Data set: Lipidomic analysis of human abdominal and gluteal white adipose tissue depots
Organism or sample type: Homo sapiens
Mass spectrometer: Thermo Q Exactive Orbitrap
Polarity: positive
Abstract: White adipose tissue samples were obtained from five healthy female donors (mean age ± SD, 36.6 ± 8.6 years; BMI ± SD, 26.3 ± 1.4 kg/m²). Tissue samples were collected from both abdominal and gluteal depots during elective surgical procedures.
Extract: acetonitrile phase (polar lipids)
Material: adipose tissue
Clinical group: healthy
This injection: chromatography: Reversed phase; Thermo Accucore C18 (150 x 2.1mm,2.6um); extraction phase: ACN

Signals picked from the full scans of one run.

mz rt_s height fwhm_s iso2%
601.441 460 4.9e4 29 -
293.174 460 4.3e4 30 -
661.530 462 2.2e5 13 -
425.364 462 2.2e5 45 -
556.861 462 1.6e5 281 -
556.366 462 1.1e5 24 -
470.422 462 1.1e5 56 -
561.320 462 8.1e4 21 -
415.435 462 6.6e4 24 -
374.064 462 6.6e4 123 -
514.377 462 5.7e4 70 -
256.963 462 5.4e4 75 -
356.389 462 5.1e4 46 -
506.422 465 2.6e5 37 -
802.597 465 1.6e5 40 -
340.358 465 1.2e5 311 -
307.191 465 1.0e5 110 -
551.504 465 5.7e4 40 -
560.873 465 5.7e4 48 -
252.218 465 5.1e4 37 -
272.223 465 4.8e4 46 -
577.520 465 4.2e4 16 -
800.582 468 2.2e5 16 -
624.849 468 1.1e5 233 -
395.289 468 5.8e4 38 -
535.401 470 1.6e5 13 -
483.346 473 5.3e5 37 -
461.364 473 3.8e5 37 -
414.432 473 2.1e5 38 -
804.555 473 2.1e5 35 -
499.321 473 9.5e4 35 -
352.358 473 8.9e4 32 -
463.320 473 4.8e4 19 -
587.545 476 4.8e4 38 -
258.207 476 4.7e4 27 -
439.873 476 4.5e4 11 -
687.545 479 8.0e4 22 -
317.116 479 5.7e4 75 -
808.514 481 2.7e5 11 -
284.911 481 5.2e4 46 -
306.243 484 5.2e4 38 -
854.571 487 1.9e5 11 -
778.539 487 1.2e5 16 -
545.383 487 1.2e5 19 -
568.458 487 7.1e4 13 -
666.454 487 7.0e4 16 -
385.155 487 5.8e4 78 -
907.533 489 5.6e5 11 -
881.517 489 4.7e5 8 -
599.505 489 4.4e5 8 -
625.521 489 4.3e5 11 -
885.551 489 3.5e5 11 -
929.514 489 2.9e5 13 -
356.289 489 1.4e5 35 -
805.558 489 1.0e5 35 -
530.443 492 2.9e5 16 -
686.183 492 1.1e5 11 -
558.474 492 7.6e4 14 -
561.866 492 5.7e4 24 -
526.865 492 5.0e4 30 -
562.568 495 1.6e5 11 -
287.242 495 5.3e4 56 -
558.437 495 5.3e4 35 -
734.498 497 1.2e5 11 -
490.394 497 1.1e5 11 -
355.070 497 9.8e4 13 -
475.380 497 8.1e4 56 -
344.243 497 4.8e4 16 -
467.318 500 3.0e5 16 -
784.514 500 2.2e5 11 -
462.362 500 2.2e5 16 -
302.145 500 1.2e5 166 -
371.102 500 9.9e4 51 -
445.336 500 9.7e4 13 -
879.577 500 8.2e4 13 -
692.836 500 7.2e4 123 -
678.508 503 6.4e5 13 -
315.273 503 5.6e4 59 -
479.263 503 5.5e4 51 -
890.782 503 5.4e4 67 -
697.527 505 5.1e5 16 -
776.581 505 1.0e5 19 -
497.362 505 9.3e4 37 -
342.869 505 5.4e4 64 -
546.489 508 2.3e5 45 -
514.410 508 5.7e4 29 -
475.311 508 5.1e4 70 -
741.483 511 4.4e5 11 -
576.467 511 3.5e5 19 -
569.365 511 2.0e5 19 -
791.530 511 1.6e5 11 -
742.539 511 9.7e4 16 -
811.532 511 7.0e4 16 -
513.420 511 6.3e4 88 -
560.873 511 5.7e4 32 -
651.336 511 5.6e4 45 -
491.376 511 5.1e4 88 -
569.386 513 3.4e5 16 -
978.835 513 2.6e5 8 -
564.431 513 2.3e5 16 -
782.497 513 2.3e5 11 -
971.733 513 1.9e5 11 -
585.360 513 8.4e4 11 -
261.112 513 7.5e4 227 -
325.238 513 7.1e4 182 -
308.280 513 7.0e4 126 -
316.212 513 6.5e4 91 -
408.920 513 4.8e4 24 -
704.011 516 5.9e4 43 -
258.207 516 5.8e4 19 -
270.280 519 8.3e4 51 -
874.558 519 7.9e4 13 -
427.847 519 5.8e4 48 -
521.851 519 5.7e4 45 -
488.874 521 2.2e5 259 -
752.521 521 1.7e5 24 -
579.427 521 6.2e4 83 -
424.203 521 5.6e4 78 -
497.425 521 5.1e4 72 -
828.553 524 1.2e5 21 -
792.578 524 9.7e4 13 -
808.516 524 8.6e4 32 -
421.336 524 7.1e4 123 -
514.377 524 5.5e4 32 -
1194.821 527 4.9e5 8 -
494.567 527 1.9e5 19 -
351.100 527 1.4e5 172 -
558.402 527 6.4e4 32 -
409.272 527 6.2e4 110 -
325.201 527 5.5e4 32 -
395.289 527 5.3e4 13 -
724.609 527 5.0e4 19 -
786.529 529 6.1e5 24 13
755.559 529 2.5e5 11 -
810.530 529 1.8e5 16 -
698.500 529 1.2e5 11 -
727.577 529 1.0e5 13 -
538.557 529 6.7e4 11 -
644.494 529 6.3e4 161 -
577.521 529 5.0e4 35 -
764.544 532 5.5e5 11 -
742.563 532 4.1e5 8 -
261.093 532 6.1e4 27 -
409.311 535 3.7e5 11 -
389.255 535 1.5e5 369 -
481.474 535 9.1e4 21 -
511.378 535 6.8e4 11 -
383.331 535 4.9e4 16 -
677.561 537 3.6e5 16 -
802.537 537 3.0e5 16 -
696.579 537 5.9e4 29 -
498.902 543 3.1e5 281 -
299.111 543 1.7e5 172 -
479.263 543 6.0e4 35 -
692.524 545 2.8e5 13 -
634.877 545 1.3e5 275 -
561.866 545 5.1e4 16 -
287.149 545 4.6e4 13 -
711.542 548 4.3e5 16 -
337.274 548 9.5e4 13 -
795.574 548 8.1e4 19 -
490.870 548 6.8e4 37 -
269.175 548 6.5e4 204 -
452.235 548 6.0e4 86 -
281.212 548 5.9e4 145 -
302.233 548 5.8e4 72 -
924.271 551 6.2e5 8 72
336.129 551 9.6e4 289 -
702.865 551 8.2e4 126 -
651.868 551 7.1e4 200 -
349.061 551 6.2e4 35 -
317.115 551 6.0e4 37 -
476.309 551 5.5e4 27 -
515.893 553 1.5e5 270 -
764.524 553 1.2e5 16 -
337.236 553 6.1e4 128 -
786.602 553 5.7e4 16 -
770.852 553 5.1e4 19 -
858.527 556 3.0e5 11 -
880.593 556 2.1e5 11 -
738.509 556 1.9e5 11 -
373.296 556 8.5e4 225 -
372.067 556 6.8e4 128 -
257.137 556 6.7e4 180 -
450.359 556 5.8e4 19 -
272.222 556 5.3e4 53 -
715.576 559 2.0e5 21 -
714.544 559 1.4e5 27 -
854.570 561 2.6e5 13 -
1067.504 561 2.5e5 11 -
719.571 561 1.7e5 13 -
794.570 561 1.5e5 27 -
950.802 561 1.4e5 11 -
956.762 561 9.2e4 11 -
257.100 561 8.5e4 126 -
746.460 561 7.4e4 30 -
852.798 561 7.3e4 156 -
849.775 561 7.0e4 180 -
836.734 561 7.0e4 75 -
448.351 561 6.8e4 22 -
